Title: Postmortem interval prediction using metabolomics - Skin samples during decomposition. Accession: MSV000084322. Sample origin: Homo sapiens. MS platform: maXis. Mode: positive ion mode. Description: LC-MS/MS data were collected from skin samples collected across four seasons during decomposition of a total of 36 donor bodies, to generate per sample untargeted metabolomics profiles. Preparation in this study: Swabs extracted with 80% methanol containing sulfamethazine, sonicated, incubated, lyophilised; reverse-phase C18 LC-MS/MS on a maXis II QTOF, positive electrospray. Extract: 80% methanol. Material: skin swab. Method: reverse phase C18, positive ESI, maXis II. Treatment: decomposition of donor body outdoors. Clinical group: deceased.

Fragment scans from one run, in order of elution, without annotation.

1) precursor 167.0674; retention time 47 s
strong (>30%): 84.955 102.968 125.991 143.992

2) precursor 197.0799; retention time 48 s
strong (>30%): 197.077
medium (5-30%): 119.087 125.053 181.089 181.111

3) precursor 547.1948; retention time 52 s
strong (>30%): 337.105
medium (5-30%): 233.080 338.107

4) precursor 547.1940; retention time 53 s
strong (>30%): 337.105
medium (5-30%): 233.083 338.106
weak (<5%): 338.069

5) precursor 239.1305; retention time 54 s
strong (>30%): 163.074 164.091
medium (5-30%): 81.066 97.104 105.034 141.099 164.071 171.038 177.125 179.104 181.063 223.136 233.030

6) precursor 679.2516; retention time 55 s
strong (>30%): 337.104 365.137
medium (5-30%): 338.103 365.057 366.139
weak (<5%): 337.027

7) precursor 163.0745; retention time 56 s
strong (>30%): 105.032 106.036
medium (5-30%): 107.110 145.081

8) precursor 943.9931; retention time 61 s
strong (>30%): 943.986
medium (5-30%): 302.883 321.244 368.456 396.784 485.173 498.885 539.950 561.233 565.980 592.856 605.074 608.827 682.917 759.739 808.947 942.170
weak (<5%): 279.068 806.684 925.641 939.479

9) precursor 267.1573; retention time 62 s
strong (>30%): 121.095 149.992 153.014 165.042 191.031 231.139 240.029 265.256
medium (5-30%): 179.226

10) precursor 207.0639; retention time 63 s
strong (>30%): 105.029 106.040 169.048 191.058
medium (5-30%): 171.064

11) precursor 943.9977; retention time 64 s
strong (>30%): 237.003 281.106 337.105 442.010 486.887 536.393 608.037 628.215 834.588
medium (5-30%): 121.975 409.233 657.982 677.093 790.001 926.090

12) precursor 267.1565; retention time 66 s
strong (>30%): 267.159
medium (5-30%): 98.070 101.073 109.099 123.049 149.136 196.084 205.050 206.035 213.130 233.022 235.082 243.986 245.071 245.820 249.146 265.120 265.142
weak (<5%): 226.025

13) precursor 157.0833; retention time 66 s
strong (>30%): 157.085
medium (5-30%): 83.039 105.033 111.082 128.086 139.068
weak (<5%): 90.956 93.070 97.065 121.060 151.985

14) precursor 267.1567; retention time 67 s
strong (>30%): 153.052 178.977 186.980 191.040 197.028 233.177 240.982 241.024 265.151

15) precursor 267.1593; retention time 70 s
strong (>30%): 267.160
medium (5-30%): 118.074 176.001 198.889 207.019 209.068 213.074 213.134 226.038 227.052 243.993 244.035 251.201

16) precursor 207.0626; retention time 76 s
strong (>30%): 207.059
medium (5-30%): 95.088 149.078 165.053 169.078 173.074 187.980 189.120 190.078

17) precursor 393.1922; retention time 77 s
strong (>30%): 233.081
medium (5-30%): 149.068 183.100 183.212 207.055 207.111 233.007 234.044 234.068 299.091 327.148 348.192 353.174 361.268
weak (<5%): 204.103 231.016 283.038

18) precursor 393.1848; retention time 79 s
strong (>30%): 233.077
medium (5-30%): 149.022 183.030 183.095 200.073 218.028 219.034 233.001 233.992 234.088 261.113 267.059 275.153 304.087 320.066 331.117 333.011 343.012 346.089

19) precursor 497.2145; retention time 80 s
strong (>30%): 337.105
medium (5-30%): 261.113 335.146 337.032 338.104

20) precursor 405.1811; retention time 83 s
strong (>30%): 163.070 217.063 245.074 246.061 263.086 359.161
medium (5-30%): 183.095 195.096 200.058 212.920 218.041 218.080 233.081 234.197 263.035 263.061 264.061 353.095 367.031 385.141 390.179 400.985

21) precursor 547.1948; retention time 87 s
strong (>30%): 337.106
medium (5-30%): 233.076 338.111
weak (<5%): 339.094

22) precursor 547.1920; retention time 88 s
strong (>30%): 337.106
medium (5-30%): 233.077 338.114
weak (<5%): 337.030 339.110

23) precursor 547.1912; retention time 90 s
strong (>30%): 233.082 337.104
medium (5-30%): 337.039 338.114

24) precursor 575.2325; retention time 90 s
strong (>30%): 261.111 337.104 365.138
medium (5-30%): 233.082 261.077 338.003 338.114 357.167 366.098 366.143
weak (<5%): 265.149 321.163 339.109

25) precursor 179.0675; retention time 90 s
strong (>30%): 179.077
medium (5-30%): 178.056 178.108 179.024

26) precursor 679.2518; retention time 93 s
strong (>30%): 337.104 365.139
medium (5-30%): 243.111 338.117 366.138
weak (<5%): 337.042

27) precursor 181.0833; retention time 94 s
strong (>30%): 181.083
weak (<5%): 97.971 115.998 121.043 131.978 158.956 159.969 163.065 175.991 177.969 179.031

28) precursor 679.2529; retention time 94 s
strong (>30%): 337.107 365.135
medium (5-30%): 338.073 338.112 366.078 366.138 367.145
weak (<5%): 365.022

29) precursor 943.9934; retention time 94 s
strong (>30%): 943.982
medium (5-30%): 337.112 473.206 474.977 552.013 647.983 717.029 756.813 897.154
weak (<5%): 506.106 904.846

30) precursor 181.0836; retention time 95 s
strong (>30%): 181.083
weak (<5%): 115.998 159.918 159.971 166.083 177.008

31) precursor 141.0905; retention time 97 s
strong (>30%): 97.067 141.093
medium (5-30%): 89.938 97.091 113.096 131.978

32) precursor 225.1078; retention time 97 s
strong (>30%): 225.110
medium (5-30%): 99.044 105.033 153.134 159.919 181.094 207.134 209.070
weak (<5%): 150.028 181.043 209.154

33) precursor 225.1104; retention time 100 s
strong (>30%): 113.096 140.055 155.076 161.092 161.970 163.029 179.055 207.144 209.157 221.041

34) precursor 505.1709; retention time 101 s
strong (>30%): 165.046 185.043 207.061 225.095 234.092 261.110 265.128 267.150 337.233 341.067 343.121 355.191 369.088 391.100 447.088 485.318
medium (5-30%): 255.232 337.080 414.401 499.441

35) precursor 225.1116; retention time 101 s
strong (>30%): 98.981 127.116 139.110 173.110 207.092 209.103 216.106
medium (5-30%): 151.058

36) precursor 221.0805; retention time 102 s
strong (>30%): 221.083
medium (5-30%): 146.051 178.967 194.067 196.941 202.057 204.115 206.890 217.057
weak (<5%): 200.068

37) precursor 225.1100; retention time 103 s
strong (>30%): 225.112
medium (5-30%): 105.066 124.076 163.054 165.053 179.025 192.063 200.009 205.929 209.151 210.024 211.086

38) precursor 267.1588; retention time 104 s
strong (>30%): 267.158
medium (5-30%): 101.893 155.108 173.062 205.083 206.090 209.019 214.968 229.026

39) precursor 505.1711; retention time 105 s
strong (>30%): 505.167
medium (5-30%): 170.980 233.082 244.991 250.150 261.067 261.107 262.118 265.146 295.044 317.087 329.072 335.093 343.125 382.074 476.486 479.979 485.376 497.111
weak (<5%): 97.075 325.137 383.097

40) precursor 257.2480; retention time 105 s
strong (>30%): 163.071 235.065 239.144 240.149
medium (5-30%): 105.034 108.089 117.089 133.084 180.072 197.014 206.067 212.038 216.979 229.023 233.033 238.081 239.096 240.127 241.148 247.048
weak (<5%): 97.095

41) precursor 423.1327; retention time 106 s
strong (>30%): 291.087
medium (5-30%): 123.044 135.988 139.040 162.990 165.044 180.992 183.068 183.112 207.064 233.084 237.048 251.155 261.110 273.004 273.073 292.085 332.212 337.101 365.135 420.019 421.115

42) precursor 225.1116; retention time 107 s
strong (>30%): 225.110
medium (5-30%): 95.083 113.067 163.109 196.072 207.136

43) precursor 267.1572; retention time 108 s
strong (>30%): 105.036 267.158
medium (5-30%): 133.097 137.060 152.108 183.094 215.026 249.091 249.143 251.096 251.230 251.240 263.034

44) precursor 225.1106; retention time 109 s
strong (>30%): 225.112
medium (5-30%): 160.994 207.067 207.098 207.127 209.152 214.989
weak (<5%): 143.899 152.116 191.134

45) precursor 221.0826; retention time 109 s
strong (>30%): 95.033 105.029 179.070 196.979 199.053 221.084

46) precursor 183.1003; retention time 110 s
strong (>30%): 183.099
medium (5-30%): 95.067 95.088 100.057 109.059 123.076 125.062 137.099 147.081 159.951 159.971 165.096 167.031

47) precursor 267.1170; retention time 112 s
strong (>30%): 107.087 115.077 136.067 163.149 223.068 267.119
medium (5-30%): 95.089 97.098 189.083 191.096 200.099 225.067 225.103 243.063 249.104 255.030 265.148

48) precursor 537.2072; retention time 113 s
strong (>30%): 337.103
medium (5-30%): 337.007 338.109 535.143 535.176
weak (<5%): 223.081 225.118 335.099 365.143

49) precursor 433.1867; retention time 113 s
strong (>30%): 233.079
medium (5-30%): 175.007 181.049 182.058 188.041 193.064 201.038 221.077 223.104 224.100 225.100 234.025 234.084 235.063 235.093 238.991 242.959 293.051 313.208 341.918 366.150 431.234

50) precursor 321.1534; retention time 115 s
strong (>30%): 303.150 321.155
medium (5-30%): 141.090 180.131 215.027 223.075 248.248 301.184 303.117 318.081
weak (<5%): 306.167

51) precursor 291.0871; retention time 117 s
strong (>30%): 123.038 139.040 165.058 291.090
medium (5-30%): 95.044 109.031 124.041 140.046 147.040 151.023 161.065 163.045 170.971 189.017 197.000 207.071 213.055 223.093 245.061 271.042 273.087 275.074

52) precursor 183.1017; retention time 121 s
strong (>30%): 183.099
medium (5-30%): 83.054 93.069 95.047 95.088 97.064 113.103 121.068 125.062 131.979 132.995 137.084 137.099 139.059 141.089 159.933 159.971 165.092 177.961 177.980
weak (<5%): 140.114

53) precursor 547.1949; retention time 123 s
strong (>30%): 337.105
medium (5-30%): 233.081 338.111

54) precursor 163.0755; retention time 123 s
strong (>30%): 105.034 163.078
medium (5-30%): 100.077 161.082

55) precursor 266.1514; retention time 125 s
strong (>30%): 95.085 111.041 118.094 127.040 148.879 151.109 171.888 173.097 175.079 179.990 193.049 193.081 196.096 198.010 217.120 218.100 229.083 246.904 247.078 247.127 248.242 260.989

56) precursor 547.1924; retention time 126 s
strong (>30%): 337.105
medium (5-30%): 233.077 337.072 338.109
weak (<5%): 339.097

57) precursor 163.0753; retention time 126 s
strong (>30%): 163.073
medium (5-30%): 105.033 106.038

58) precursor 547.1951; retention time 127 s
strong (>30%): 337.105
medium (5-30%): 233.079 338.105

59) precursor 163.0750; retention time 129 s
strong (>30%): 105.032 163.073
medium (5-30%): 104.958 123.954 144.099 147.101

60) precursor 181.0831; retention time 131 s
strong (>30%): 165.093 181.085
medium (5-30%): 99.040 123.079 140.949 159.942 159.972 164.114 165.173
weak (<5%): 163.892

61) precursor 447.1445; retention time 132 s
strong (>30%): 103.040 145.047 187.064 207.073 233.079 247.072 249.076 251.122 261.088 265.094 271.061 445.236
medium (5-30%): 85.022 163.048 187.029 205.067 235.099 249.108 261.106 263.084 268.973 357.104

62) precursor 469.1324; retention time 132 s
strong (>30%): 233.082 259.090 261.111 269.072 281.137 283.153 467.195
medium (5-30%): 153.064 171.024 181.078 187.077 193.109 251.122 257.296 262.118 268.089 283.008 283.126 296.935 365.059 401.059 407.151

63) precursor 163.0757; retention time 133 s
strong (>30%): 163.078
medium (5-30%): 105.026
